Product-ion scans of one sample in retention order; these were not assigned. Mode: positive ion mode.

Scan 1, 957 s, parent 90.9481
* 53.9155 <6>
* 55.9346 <20>
* 57.9350 <10>
* 58.9429 <13>
* 72.9374 <100>
* 90.9479 <68>

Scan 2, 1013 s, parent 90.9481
* 55.9347 <13>
* 57.9351 <16>
* 58.9429 <8>
* 58.9866 <5>
* 69.0669 <6>
* 72.9374 <100>
* 90.9480 <78>

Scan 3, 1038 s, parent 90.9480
* 55.9346 <15>
* 57.9350 <18>
* 58.9428 <9>
* 62.0739 <6>
* 66.0234 <6>
* 72.9374 <100>
* 90.9479 <62>

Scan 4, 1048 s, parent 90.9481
* 55.9346 <12>
* 57.9350 <18>
* 58.9428 <15>
* 72.9374 <100>
* 90.9480 <79>

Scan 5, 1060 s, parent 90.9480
* 55.9347 <14>
* 57.9351 <12>
* 60.9628 <6>
* 72.9374 <100>
* 90.9479 <80>

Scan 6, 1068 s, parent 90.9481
* 55.9123 <6>
* 55.9346 <18>
* 57.9350 <12>
* 64.0631 <6>
* 72.9374 <100>
* 90.9480 <68>

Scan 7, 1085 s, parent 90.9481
* 55.9346 <11>
* 57.9350 <18>
* 72.9374 <100>
* 90.9480 <84>

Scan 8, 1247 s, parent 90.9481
* 55.9347 <9>
* 57.0071 <7>
* 57.9350 <16>
* 58.9428 <12>
* 70.0580 <6>
* 72.9374 <100>
* 81.9522 <7>
* 90.9479 <68>

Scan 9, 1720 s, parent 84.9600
* 56.9650 <100>
* 70.9807 <40>
* 84.9599 <40>

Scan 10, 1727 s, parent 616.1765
* 498.1501 <34>
* 557.1636 <60>
* 616.1768 <100>

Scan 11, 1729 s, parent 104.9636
* 55.9348 <7>
* 56.9425 <12>
* 59.0685 <100>
* 72.9374 <61>
* 77.0792 <11>
* 90.9480 <45>
* 91.0566 <12>
* 94.8735 <7>
* 102.9480 <7>
* 104.9633 <10>

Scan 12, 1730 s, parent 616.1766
* 497.1426 <3>
* 498.1501 <36>
* 557.1636 <63>
* 616.1768 <100>

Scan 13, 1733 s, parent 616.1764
* 498.1498 <35>
* 557.1633 <59>
* 616.1765 <100>

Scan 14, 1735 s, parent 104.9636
* 56.9426 <7>
* 59.0686 <100>
* 72.9374 <46>
* 77.0793 <9>
* 90.9480 <30>
* 91.0566 <10>
* 91.1060 <5>
* 104.9637 <9>

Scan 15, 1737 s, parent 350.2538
* 77.0419 <8>
* 87.0627 <13>
* 105.0732 <77>
* 107.0526 <15>
* 109.0318 <7>
* 115.0940 <10>
* 119.0889 <5>
* 133.1046 <84>
* 135.0840 <17>
* 143.0889 <21>
* 147.1199 <5>
* 171.1203 <100>
* 218.1578 <9>
* 350.2546 <8>

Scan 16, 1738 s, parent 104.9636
* 55.0131 <6>
* 56.9425 <10>
* 59.0685 <100>
* 72.9374 <52>
* 90.9479 <41>
* 91.0565 <10>
* 104.9636 <12>

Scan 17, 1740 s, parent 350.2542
* 77.0419 <8>
* 87.0627 <12>
* 105.0732 <70>
* 107.0525 <13>
* 109.0317 <9>
* 115.0940 <8>
* 133.1046 <80>
* 135.0838 <14>
* 143.0888 <19>
* 171.1203 <100>
* 218.1575 <7>
* 350.2545 <10>

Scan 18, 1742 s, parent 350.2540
* 77.0419 <6>
* 87.0627 <11>
* 105.0732 <68>
* 107.0525 <11>
* 109.0318 <10>
* 115.0940 <9>
* 133.1046 <85>
* 135.0839 <19>
* 143.0888 <16>
* 147.1198 <5>
* 171.1203 <100>
* 218.1575 <8>
* 350.2548 <12>

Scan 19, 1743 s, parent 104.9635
* 52.0328 <5>
* 59.0685 <100>
* 68.9981 <4>
* 72.9373 <39>
* 74.0571 <4>
* 77.0790 <17>
* 90.9479 <25>
* 91.0564 <10>
* 104.9635 <5>

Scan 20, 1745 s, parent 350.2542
* 77.0419 <7>
* 95.0161 <5>
* 105.0732 <67>
* 107.0525 <18>
* 109.0318 <8>
* 119.0889 <23>
* 123.0475 <5>
* 133.1046 <70>
* 135.0839 <20>
* 143.0889 <20>
* 147.1202 <22>
* 171.1203 <100>
* 218.1577 <6>
* 350.2549 <10>

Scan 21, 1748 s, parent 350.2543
* 77.0420 <5>
* 105.0732 <52>
* 107.0526 <12>
* 109.0318 <8>
* 119.0889 <19>
* 123.0474 <5>
* 133.1046 <72>
* 135.0839 <18>
* 143.0889 <20>
* 147.1202 <21>
* 171.1203 <100>
* 218.1578 <8>
* 350.2549 <9>

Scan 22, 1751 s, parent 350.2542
* 77.0419 <5>
* 105.0732 <56>
* 107.0525 <16>
* 109.0318 <7>
* 119.0889 <19>
* 123.0473 <5>
* 133.1046 <69>
* 135.0838 <19>
* 143.0888 <18>
* 147.1201 <20>
* 171.1203 <100>
* 218.1576 <9>
* 269.1907 <8>
* 350.2549 <10>

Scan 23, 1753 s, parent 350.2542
* 77.0419 <5>
* 105.0732 <49>
* 107.0525 <12>
* 109.0317 <6>
* 119.0889 <18>
* 123.0474 <4>
* 133.1046 <59>
* 135.0839 <16>
* 143.0889 <17>
* 147.1201 <17>
* 171.1203 <100>
* 218.1577 <7>
* 350.2549 <12>

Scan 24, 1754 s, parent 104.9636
* 56.9424 <6>
* 59.0685 <100>
* 72.9373 <26>
* 77.0791 <9>
* 90.9479 <22>
* 91.0564 <11>
* 95.0495 <5>
* 104.9636 <10>

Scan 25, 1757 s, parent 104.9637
* 59.0685 <100>
* 72.9374 <22>
* 77.0791 <7>
* 90.9480 <23>
* 91.0564 <12>
* 104.9636 <14>

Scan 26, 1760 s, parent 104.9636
* 55.9347 <5>
* 59.0685 <100>
* 72.9373 <13>
* 77.0791 <7>
* 90.9479 <15>
* 91.0564 <9>
* 95.0495 <5>
* 104.9635 <15>

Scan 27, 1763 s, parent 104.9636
* 56.9425 <4>
* 59.0685 <100>
* 72.9374 <31>
* 77.0791 <8>
* 90.9479 <23>
* 91.0565 <9>
* 104.9636 <8>

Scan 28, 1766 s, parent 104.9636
* 59.0685 <100>
* 72.9374 <16>
* 77.0791 <8>
* 86.9530 <6>
* 90.9480 <12>
* 91.0564 <10>
* 95.0496 <5>
* 104.9636 <8>

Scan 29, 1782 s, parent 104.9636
* 59.0685 <100>
* 72.9374 <14>
* 90.9479 <12>
* 91.0564 <9>
* 95.0492 <5>

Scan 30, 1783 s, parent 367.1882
* 61.0398 <3>
* 73.0398 <4>
* 95.9041 <3>
* 98.0021 <3>
* 98.8947 <3>
* 192.9233 <3>
* 198.0434 <3>
* 199.7782 <3>
* 240.7368 <3>
* 289.2330 <3>
* 335.2188 <8>
* 353.1443 <3>
* 367.1877 <100>

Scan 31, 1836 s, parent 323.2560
* 60.0810 <6>
* 69.0700 <10>
* 95.0856 <13>
* 110.0905 <5>
* 111.8827 <5>
* 119.0857 <6>
* 130.0726 <6>
* 183.7908 <5>
* 230.0036 <5>
* 299.8526 <5>
* 315.0777 <5>
* 323.2558 <100>

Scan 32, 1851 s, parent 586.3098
* 85.1014 <4>
* 86.0966 <17>
* 146.9818 <49>
* 313.2741 <29>
* 459.2486 <40>
* 518.3221 <100>

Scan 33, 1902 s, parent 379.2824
* 108.1216 <1>
* 193.0710 <2>
* 200.8657 <1>
* 261.1344 <2>
* 319.1946 <23>
* 320.1986 <2>
* 329.1954 <2>
* 337.2047 <14>
* 337.8634 <1>
* 351.2192 <1>
* 379.2822 <100>

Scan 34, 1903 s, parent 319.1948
* 70.9807 <24>
* 88.9914 <2>
* 92.9862 <2>
* 97.9677 <12>
* 105.0013 <2>
* 110.9756 <7>
* 115.9783 <7>
* 123.0120 <3>
* 128.9861 <13>
* 129.9940 <4>
* 133.9888 <4>
* 137.0276 <4>
* 143.0017 <5>
* 146.9966 <10>
* 148.0044 <3>
* 151.0432 <2>
* 155.0379 <4>
* 161.0123 <8>
* 165.0073 <4>
* 169.0537 <4>
* 175.0280 <3>
* 179.0229 <5>
* 183.0696 <4>
* 185.0489 <2>
* 189.0437 <5>
* 197.0851 <3>
* 203.0592 <4>
* 208.0615 <2>
* 211.1014 <3>
* 217.0750 <4>
* 222.0783 <4>
* 236.0939 <2>
* 239.0956 <5>
* 257.1062 <7>
* 271.1220 <2>
* 319.1949 <100>

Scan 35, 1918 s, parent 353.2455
* 60.0809 <29>
* 348.1124 <32>
* 353.2452 <100>

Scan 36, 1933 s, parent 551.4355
* 295.1951 <23>
* 313.2054 <100>
* 327.2209 <6>
* 331.2159 <33>

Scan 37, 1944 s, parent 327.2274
* 85.8654 <2>
* 140.0707 <3>
* 182.0490 <2>
* 183.0917 <5>
* 211.0871 <9>
* 240.7488 <2>
* 295.1959 <4>
* 313.2051 <11>
* 323.8936 <2>
* 327.2274 <100>

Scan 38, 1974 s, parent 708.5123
* 327.0807 <28>
* 383.1439 <43>
* 439.2069 <56>
* 495.2699 <100>
* 551.3332 <41>
* 607.3960 <58>
* 663.4587 <84>
* 708.5163 <5>

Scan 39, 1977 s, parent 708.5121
* 327.0808 <26>
* 383.1441 <43>
* 439.2070 <53>
* 495.2701 <100>
* 551.3333 <42>
* 607.3964 <53>
* 663.4590 <80>

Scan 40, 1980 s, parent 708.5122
* 327.0808 <26>
* 383.1440 <41>
* 439.2071 <54>
* 495.2701 <100>
* 551.3333 <47>
* 607.3963 <55>
* 663.4589 <83>
* 708.5170 <5>

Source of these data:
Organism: Mus musculus
MS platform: Orbitrap ID-X
Preparation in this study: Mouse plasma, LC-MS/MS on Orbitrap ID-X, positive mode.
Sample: treatment: Daboia russelii venom; time: 24 h; material: plasma; method: positive mode, Orbitrap ID-X
Study: Snake Metabolomics bothrops Daboia
